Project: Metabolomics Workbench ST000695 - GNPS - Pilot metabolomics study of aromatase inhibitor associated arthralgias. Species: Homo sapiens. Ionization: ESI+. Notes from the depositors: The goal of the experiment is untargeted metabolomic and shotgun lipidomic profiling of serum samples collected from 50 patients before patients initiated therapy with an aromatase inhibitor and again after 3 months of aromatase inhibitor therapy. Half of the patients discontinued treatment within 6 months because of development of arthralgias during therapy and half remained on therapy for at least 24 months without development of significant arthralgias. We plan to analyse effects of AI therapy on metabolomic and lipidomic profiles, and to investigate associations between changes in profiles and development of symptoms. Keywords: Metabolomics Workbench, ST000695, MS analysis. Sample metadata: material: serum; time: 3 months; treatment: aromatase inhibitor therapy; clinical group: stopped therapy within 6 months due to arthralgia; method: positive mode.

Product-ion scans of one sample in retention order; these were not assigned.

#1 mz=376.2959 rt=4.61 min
182.191 | 12,
195.033 | 4,
256.974 | 5,
274.973 | 6,
315.991 | 5,
341.299 | 16,
358.218 | 6,
359.291 | 4,
359.322 | 6,
376.301 | 100

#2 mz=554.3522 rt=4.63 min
217.019 | 100,
338.355 | 6,
355.070 | 8,
360.314 | 4,
371.101 | 15,
436.308 | 1,
461.013 | 1,
554.344 | 25

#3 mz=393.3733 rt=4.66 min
67.057 | 10,
109.102 | 60,
149.023 | 41,
150.026 | 19,
151.032 | 12,
195.038 | 13,
358.220 | 17,
376.244 | 10,
376.266 | 28,
393.372 | 100

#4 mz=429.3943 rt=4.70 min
67.056 | 6,
109.102 | 85,
127.114 | 14,
165.987 | 4,
181.001 | 9,
240.200 | 4,
383.335 | 5,
393.371 | 56,
411.383 | 100,
429.395 | 15

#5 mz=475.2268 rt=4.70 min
271.203 | 4,
335.176 | 9,
361.088 | 4,
363.107 | 7,
417.156 | 21,
418.162 | 27,
419.163 | 100,
440.319 | 4,
473.699 | 4,
475.224 | 70

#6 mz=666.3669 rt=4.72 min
271.205 | 2,
321.031 | 1,
335.184 | 2,
433.151 | 3,
453.114 | 4,
509.182 | 13,
565.242 | 7,
565.279 | 2,
621.310 | 79,
666.367 | 100

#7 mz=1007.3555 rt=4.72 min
387.198 | 1,
463.054 | 2,
479.080 | 4,
895.234 | 40,
951.294 | 27,
951.362 | 1,
1004.139 | 1,
1007.355 | 100

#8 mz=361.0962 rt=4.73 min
195.044 | 10,
215.144 | 11,
223.051 | 64,
228.999 | 15,
240.987 | 27,
249.070 | 15,
305.034 | 9,
305.051 | 9,
326.222 | 4,
361.098 | 100

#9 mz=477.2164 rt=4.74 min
213.163 | 4,
215.144 | 12,
223.052 | 19,
243.177 | 5,
271.205 | 18,
279.115 | 25,
305.035 | 16,
335.179 | 51,
361.097 | 38,
417.159 | 100

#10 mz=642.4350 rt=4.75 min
385.297 | 6,
487.339 | 5,
505.354 | 9,
512.192 | 10,
513.192 | 11,
568.248 | 6,
569.260 | 16,
625.322 | 100,
625.413 | 10,
642.433 | 8

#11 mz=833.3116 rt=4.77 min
195.118 | 15,
213.111 | 8,
219.176 | 25,
417.153 | 9,
486.230 | 7,
524.278 | 12,
552.333 | 10,
770.507 | 100,
815.555 | 12,
816.527 | 36

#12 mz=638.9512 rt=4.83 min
223.053 | 12,
279.116 | 14,
335.178 | 15,
453.123 | 20,
509.184 | 56,
510.189 | 33,
565.247 | 39,
566.251 | 33,
621.307 | 75,
622.311 | 100

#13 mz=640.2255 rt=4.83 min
336.182 | 4,
454.127 | 5,
455.130 | 6,
509.185 | 3,
510.190 | 17,
511.192 | 28,
566.252 | 8,
567.255 | 27,
622.314 | 14,
623.315 | 100

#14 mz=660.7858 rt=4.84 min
184.071 | 58,
621.322 | 100,
627.149 | 50,
643.419 | 95,
652.268 | 38,
660.794 | 83

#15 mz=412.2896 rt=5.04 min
59.063 | 52,
117.091 | 24,
218.019 | 29,
232.979 | 25,
233.176 | 34,
310.977 | 44,
352.052 | 75,
395.264 | 100,
395.370 | 28,
412.292 | 75

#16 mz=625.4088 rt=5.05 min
105.071 | 20,
237.082 | 14,
590.452 | 18,
625.406 | 100

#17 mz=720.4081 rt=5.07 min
55.056 | 9,
100.116 | 91,
184.072 | 100,
185.077 | 13,
186.069 | 7,
465.344 | 25,
621.292 | 21,
621.331 | 24,
685.461 | 8,
703.473 | 20

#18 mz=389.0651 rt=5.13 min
116.969 | 30,
134.981 | 6,
152.988 | 3,
159.016 | 2,
195.035 | 100,
310.991 | 3,
371.056 | 21

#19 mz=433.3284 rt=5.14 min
71.088 | 30,
85.107 | 10,
116.968 | 10,
149.024 | 67,
217.014 | 9,
239.089 | 18,
275.162 | 45,
289.172 | 15,
416.272 | 8,
433.328 | 100

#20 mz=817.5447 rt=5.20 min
163.111 | 8,
219.174 | 15,
470.228 | 6,
576.269 | 18,
632.333 | 31,
688.393 | 73,
744.457 | 22,
757.538 | 7,
800.522 | 8,
817.547 | 100

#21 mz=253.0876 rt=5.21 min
59.063 | 41,
88.938 | 2,
114.952 | 3,
116.968 | 64,
134.980 | 6,
152.990 | 2,
195.037 | 100,
253.088 | 10

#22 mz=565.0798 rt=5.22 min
116.971 | 3,
195.037 | 34,
268.954 | 7,
295.010 | 3,
311.006 | 7,
328.994 | 2,
329.012 | 17,
353.046 | 6,
371.056 | 100,
565.084 | 11

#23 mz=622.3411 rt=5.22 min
279.120 | 4,
336.174 | 3,
381.066 | 4,
437.125 | 17,
493.187 | 36,
510.193 | 8,
549.248 | 25,
566.245 | 3,
605.313 | 100,
605.429 | 8

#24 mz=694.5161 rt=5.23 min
448.783 | 2,
474.455 | 2,
474.474 | 3,
492.483 | 12,
579.528 | 18,
579.551 | 6,
624.406 | 3,
654.404 | 2,
664.979 | 5,
694.516 | 100

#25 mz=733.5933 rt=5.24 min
184.073 | 24,
675.543 | 100,
697.537 | 1,
733.591 | 19

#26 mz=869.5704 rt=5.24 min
184.073 | 21,
675.542 | 100,
697.516 | 1,
697.544 | 1,
869.565 | 17

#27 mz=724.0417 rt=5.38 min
86.096 | 2,
500.484 | 2,
518.497 | 2,
519.497 | 3,
540.474 | 91,
541.477 | 26,
664.466 | 100,
665.477 | 29,
666.482 | 2,
721.236 | 2

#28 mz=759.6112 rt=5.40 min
184.073 | 26,
701.560 | 100

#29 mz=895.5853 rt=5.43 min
184.074 | 17,
701.560 | 100,
723.542 | 1,
895.580 | 18

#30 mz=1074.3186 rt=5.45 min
540.471 | 19,
664.472 | 23,
665.474 | 3,
723.538 | 100,
723.588 | 4,
724.546 | 46,
739.511 | 8,
880.312 | 4,
880.336 | 3,
1074.318 | 56

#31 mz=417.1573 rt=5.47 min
147.119 | 10,
195.034 | 3,
223.055 | 4,
229.001 | 3,
271.213 | 4,
279.116 | 9,
335.185 | 6,
361.101 | 15,
400.348 | 4,
417.159 | 100

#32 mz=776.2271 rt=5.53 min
184.073 | 24,
281.050 | 18,
341.019 | 18,
355.069 | 42,
371.100 | 43,
429.087 | 20,
445.119 | 26,
503.110 | 10,
741.197 | 15,
776.231 | 100

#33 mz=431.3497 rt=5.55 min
116.970 | 8,
151.077 | 7,
165.093 | 6,
166.093 | 6,
167.071 | 15,
184.074 | 5,
195.035 | 35,
237.083 | 59,
413.347 | 5,
431.353 | 100

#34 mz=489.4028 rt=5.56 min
59.063 | 17,
127.113 | 2,
195.036 | 9,
215.131 | 5,
237.081 | 28,
295.138 | 6,
328.251 | 6,
431.345 | 10,
489.407 | 100

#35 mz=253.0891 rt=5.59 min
59.063 | 36,
88.938 | 2,
114.954 | 2,
116.968 | 67,
134.978 | 5,
152.989 | 2,
195.036 | 100,
253.088 | 11

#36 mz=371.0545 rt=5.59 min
59.062 | 17,
116.969 | 28,
159.024 | 9,
195.035 | 71,
268.265 | 8,
268.949 | 10,
310.976 | 19,
310.998 | 17,
329.012 | 20,
371.053 | 100

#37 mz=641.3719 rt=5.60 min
116.969 | 11,
134.979 | 2,
152.985 | 2,
195.035 | 100,
253.098 | 2,
371.054 | 10,
371.083 | 2,
389.059 | 4,
565.077 | 3,
624.316 | 3

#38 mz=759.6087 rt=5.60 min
184.073 | 100,
185.079 | 14,
371.051 | 4,
565.378 | 5,
618.452 | 7,
618.463 | 3,
700.456 | 7,
700.481 | 10,
701.497 | 3,
701.560 | 84

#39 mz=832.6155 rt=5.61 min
184.074 | 16,
609.284 | 2,
647.448 | 3,
687.485 | 3,
687.518 | 3,
689.557 | 1,
728.515 | 2,
773.538 | 1,
774.564 | 100,
815.430 | 2

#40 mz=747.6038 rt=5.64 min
184.074 | 46,
689.555 | 100,
741.551 | 1,
747.601 | 78

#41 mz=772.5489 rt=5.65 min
124.998 | 1,
184.074 | 15,
529.476 | 1,
554.354 | 1,
653.469 | 4,
653.497 | 1,
712.543 | 14,
755.512 | 1,
772.549 | 100

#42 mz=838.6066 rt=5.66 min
184.073 | 12,
578.513 | 1,
578.526 | 2,
626.983 | 2,
694.445 | 1,
753.517 | 2,
780.553 | 100,
838.603 | 25

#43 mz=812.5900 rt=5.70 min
184.073 | 16,
219.175 | 2,
754.538 | 100,
812.596 | 42

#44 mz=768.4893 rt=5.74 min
162.956 | 2,
184.073 | 17,
328.272 | 1,
547.482 | 1,
574.302 | 1,
585.431 | 1,
709.422 | 26,
733.504 | 2,
766.061 | 1,
768.501 | 100

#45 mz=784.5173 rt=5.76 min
184.072 | 25,
185.078 | 4,
186.076 | 3,
203.142 | 5,
219.175 | 100,
725.479 | 4,
766.599 | 4

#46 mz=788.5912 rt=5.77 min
184.073 | 16,
594.474 | 2,
594.505 | 1,
730.536 | 100,
788.591 | 25

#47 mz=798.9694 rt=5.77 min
184.074 | 100,
217.014 | 18

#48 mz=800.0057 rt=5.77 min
184.072 | 100

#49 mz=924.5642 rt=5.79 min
184.072 | 11,
728.219 | 1,
730.538 | 100,
847.437 | 1,
864.548 | 2,
924.566 | 32

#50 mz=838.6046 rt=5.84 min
184.074 | 11,
780.554 | 100,
838.609 | 19

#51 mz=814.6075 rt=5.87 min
184.074 | 14,
755.459 | 1,
756.555 | 100,
814.606 | 17

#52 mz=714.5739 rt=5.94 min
86.099 | 3,
184.074 | 50,
502.497 | 5,
542.489 | 20,
543.482 | 4,
573.486 | 14,
666.481 | 43,
667.480 | 8,
703.572 | 100,
704.581 | 3

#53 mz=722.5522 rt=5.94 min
184.073 | 4,
280.264 | 2,
462.804 | 2,
502.498 | 5,
520.506 | 8,
631.006 | 1,
682.462 | 3,
693.012 | 10,
703.576 | 4,
722.549 | 100

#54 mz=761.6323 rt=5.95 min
184.073 | 25,
685.560 | 1,
703.574 | 100

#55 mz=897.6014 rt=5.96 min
184.073 | 18,
703.573 | 100,
897.599 | 17

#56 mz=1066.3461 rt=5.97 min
184.073 | 24,
542.481 | 4,
543.506 | 4,
666.481 | 21,
667.477 | 3,
703.571 | 100,
704.571 | 53,
725.547 | 63,
726.553 | 33,
1066.352 | 57

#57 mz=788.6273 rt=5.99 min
184.073 | 24,
647.503 | 5,
730.540 | 6,
770.617 | 1,
780.555 | 5,
786.093 | 1,
788.626 | 100

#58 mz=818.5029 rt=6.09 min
184.073 | 100,
635.409 | 5,
635.449 | 6,
759.445 | 49,
760.555 | 6,
760.581 | 4,
815.923 | 5,
818.498 | 97

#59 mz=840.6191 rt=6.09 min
184.074 | 11,
782.571 | 100,
840.617 | 20

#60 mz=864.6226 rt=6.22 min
184.074 | 10,
806.568 | 100,
864.624 | 11
